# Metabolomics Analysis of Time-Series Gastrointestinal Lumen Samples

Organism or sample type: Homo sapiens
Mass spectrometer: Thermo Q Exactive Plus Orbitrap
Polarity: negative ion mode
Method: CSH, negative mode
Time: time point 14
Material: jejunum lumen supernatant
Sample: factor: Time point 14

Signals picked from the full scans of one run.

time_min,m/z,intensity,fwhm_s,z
6.87,1002.7505,3.9e5,3,1
6.87,334.1055,1.5e5,5,-
6.89,142.0394,9.8e4,4,-
6.90,135.0343,2.6e5,4,-
6.90,211.2258,2.1e5,5,-
6.90,232.9783,1.5e5,2,-
6.90,212.1336,1.0e6,5,-
6.90,445.2202,2.1e5,4,-
6.90,330.9988,1.1e5,4,-
6.91,627.5188,5.6e5,5,-
6.91,213.0190,1.5e5,10,-
6.92,603.4747,3.6e5,3,1
6.92,137.0258,1.2e5,3,-
6.92,447.2166,1.0e5,4,-
6.93,628.5225,2.0e5,5,-
6.93,212.0482,1.4e5,5,-
6.93,297.9966,1.1e5,5,-
6.94,322.9474,1.1e5,4,-
6.95,220.0191,1.4e5,6,-
6.95,634.5215,6.4e5,4,1
6.95,139.0055,5.3e5,8,-
6.95,418.9118,1.4e5,5,-
6.96,137.0259,1.9e5,2,-
6.96,370.2427,1.7e5,4,-
6.96,218.0053,1.7e5,8,-
6.96,269.2477,1.6e5,5,-
6.96,795.5935,1.4e5,2,-
6.96,440.9959,1.1e5,3,-
6.96,215.0808,1.0e5,5,-
6.97,373.0092,2.2e5,6,-
6.97,450.3133,2.2e5,2,-
6.97,201.0242,1.6e5,3,-
6.97,213.0150,1.1e5,3,-
6.97,636.5193,4.0e5,4,1
6.97,697.5419,3.5e5,3,1
6.97,141.0465,1.2e5,6,-
6.98,140.9998,8.9e5,40,-
6.98,644.5500,3.0e5,4,1
6.98,163.3835,2.3e5,4,-
6.98,212.0993,2.2e5,9,-
6.98,287.9935,1.9e5,5,-
6.98,394.2615,1.6e5,5,-
6.98,381.0078,1.5e5,5,-
6.98,143.0196,1.4e5,7,-
6.98,445.3524,1.3e5,5,-
6.99,135.0344,3.1e5,5,-
6.99,336.9630,1.2e5,6,-
7.00,492.3604,5.1e5,4,-
7.00,507.5130,4.3e5,5,-
7.00,420.3212,1.9e5,3,-
7.00,404.8956,1.8e5,3,-
7.00,358.9448,1.5e5,3,-
7.00,163.3876,1.3e5,4,-
7.00,214.0802,1.1e6,5,-
7.00,256.2352,3.8e5,11,-
7.00,359.1523,2.9e5,7,-
7.00,269.0873,2.7e5,8,-
7.00,288.0296,2.2e5,3,-
7.00,387.0249,1.9e5,6,-
7.00,672.4134,1.8e5,3,-
7.00,578.4143,1.8e5,10,-
7.02,156.0109,8.4e5,380,-
7.02,256.0820,3.6e5,3,-
7.02,434.3370,3.5e5,6,-
7.03,668.5439,5.3e5,5,-
7.03,316.1031,5.1e5,8,-
7.03,166.3836,3.2e5,5,-
7.03,508.3735,2.0e5,7,-
7.03,239.0946,1.3e5,7,-
7.03,283.2549,1.2e5,4,-
7.04,304.2098,4.0e5,9,-
7.04,680.8867,3.2e5,3,-
7.04,284.2665,2.7e5,3,-
7.04,383.1735,2.3e5,9,-
7.05,156.9416,2.3e5,3,-
7.06,169.8920,1.1e6,5,2
7.06,143.1062,3.3e5,27,-
7.06,163.1114,2.9e5,2,-
7.06,344.9294,2.6e5,5,-
7.06,415.3051,2.6e5,3,-
7.06,141.0517,2.4e5,4,-
7.06,170.3893,2.1e5,5,-
7.06,705.5516,1.4e5,2,-
7.06,286.1107,1.2e5,7,-
7.07,170.1382,1.1e6,5,-
7.07,433.3339,1.1e6,9,-
7.07,293.1748,1.1e6,9,1
7.07,682.5243,7.3e5,7,1
7.07,170.1428,5.6e5,5,-
7.07,722.5604,4.6e5,4,-
7.07,166.0314,4.6e5,7,-
7.07,577.4128,4.3e5,9,-
7.07,819.6378,3.4e5,5,-
7.07,777.5905,3.3e5,3,-
7.07,508.5160,2.4e5,3,-
7.07,652.5866,2.2e5,3,-
7.07,166.3877,1.6e5,5,-
7.07,272.0950,1.3e5,3,-
7.07,166.6348,1.1e5,4,-
7.07,159.1011,1.0e5,9,-
7.07,298.1289,5.5e5,8,-
7.07,393.2837,4.8e5,11,-
7.07,709.5417,3.7e5,3,1
7.07,197.0473,3.7e5,4,-
7.07,619.4597,3.3e5,6,1
7.07,393.2946,2.9e5,5,-
7.07,405.3027,1.6e5,3,-
7.07,288.0296,1.2e5,3,-
7.07,163.8767,1.1e5,5,-
7.07,403.3054,9.8e4,4,-
7.08,344.1343,4.8e5,6,-
7.09,449.3109,8.1e5,11,1
7.09,419.3184,5.3e5,11,-
7.09,507.3725,5.1e5,9,-
7.09,230.0478,3.8e5,11,-
7.09,287.9933,1.9e5,2,-
7.09,533.4046,1.9e5,7,-
7.09,227.2006,1.6e5,9,-
7.09,171.1376,1.9e5,4,-
7.09,140.9845,1.3e5,9,-
7.10,226.0897,1.8e5,12,-
7.10,404.8956,1.6e5,3,-
7.10,358.9450,1.5e5,3,-
7.10,437.4352,1.5e5,4,-
7.11,137.0259,1.4e5,4,-
7.12,426.9321,1.9e5,2,-
7.12,370.2423,1.5e5,3,-
7.12,486.8989,1.4e5,2,-
7.12,508.3480,1.2e5,3,-
7.12,368.2459,3.6e5,8,-
7.13,214.0801,1.0e6,4,-
7.15,483.3265,1.4e5,3,-
7.15,409.2901,1.1e5,3,-
7.15,439.2822,1.6e5,6,-
7.15,414.8862,1.6e5,4,-
7.16,705.5663,2.3e5,4,1
7.16,681.5229,1.3e5,4,-
7.17,211.2259,2.3e5,6,-
7.17,213.0219,1.4e5,6,-
7.17,157.0855,1.2e5,2,-
7.17,370.8674,1.1e5,7,-
7.17,374.8934,1.0e5,8,-
7.18,447.2173,1.1e5,6,-
7.20,848.6371,1.2e5,4,-
7.20,812.6612,1.1e5,2,-
7.21,211.2256,3.0e5,3,-
7.21,212.0584,7.6e5,100,-
7.21,212.0926,3.7e5,9,-
7.21,212.0482,1.9e5,10,-
7.23,199.1694,1.3e5,2,-
7.23,143.1062,3.0e5,33,-
7.24,215.0814,1.0e5,2,-
7.27,445.2202,2.4e5,27,-
7.27,904.7066,1.9e5,2,-
7.27,880.6635,1.5e5,3,-
7.27,844.6870,2.0e5,2,1
7.27,507.3740,1.4e5,2,-
7.29,210.9304,2.7e5,32,-
7.30,418.9116,1.2e5,4,-
7.30,256.0818,1.0e5,3,-
7.30,212.0140,7.6e5,3,-
7.30,264.0158,1.1e5,2,-
7.31,627.5589,3.0e5,4,1
7.31,668.5542,2.1e5,4,-
7.31,316.9832,1.2e5,12,-
7.31,114.9347,1.1e5,2,-
7.31,651.6034,1.3e5,5,-
7.31,644.5101,1.1e5,4,-
7.32,213.0199,1.8e5,42,-
7.32,276.9908,1.6e5,10,-
7.33,667.5507,4.3e5,4,-
7.33,643.5060,2.7e5,4,-
7.33,577.4130,2.1e5,2,-
7.34,292.8906,2.0e5,20,-
7.34,382.9142,1.2e5,5,-
7.34,694.5693,1.0e5,4,-
7.34,212.9267,3.1e5,8,-
7.34,211.2259,2.9e5,10,-
7.34,669.5217,1.9e5,4,-
7.34,137.0259,1.4e5,4,-
7.34,116.9270,1.3e5,2,-
7.34,146.9644,1.0e5,3,-
7.34,465.3245,1.0e5,2,-
7.35,286.1106,1.1e5,2,-
7.36,232.9782,1.4e5,7,-
7.36,213.0221,1.4e5,2,-
7.36,171.1376,1.7e5,4,-
7.37,693.5664,2.0e5,5,-
7.37,212.0471,1.7e5,3,-
7.37,426.9806,1.0e5,4,-
7.38,139.0054,4.0e5,5,-
7.38,286.9110,2.6e5,30,-
7.40,212.0960,2.6e5,10,-
7.40,212.1033,1.5e5,5,-
7.42,398.9860,1.0e5,3,-
7.43,213.0889,1.7e5,3,-
7.43,508.9349,9.9e4,5,-
7.44,440.9478,1.2e5,2,-
7.44,116.9709,2.3e5,19,-
7.45,212.0994,1.8e5,8,-
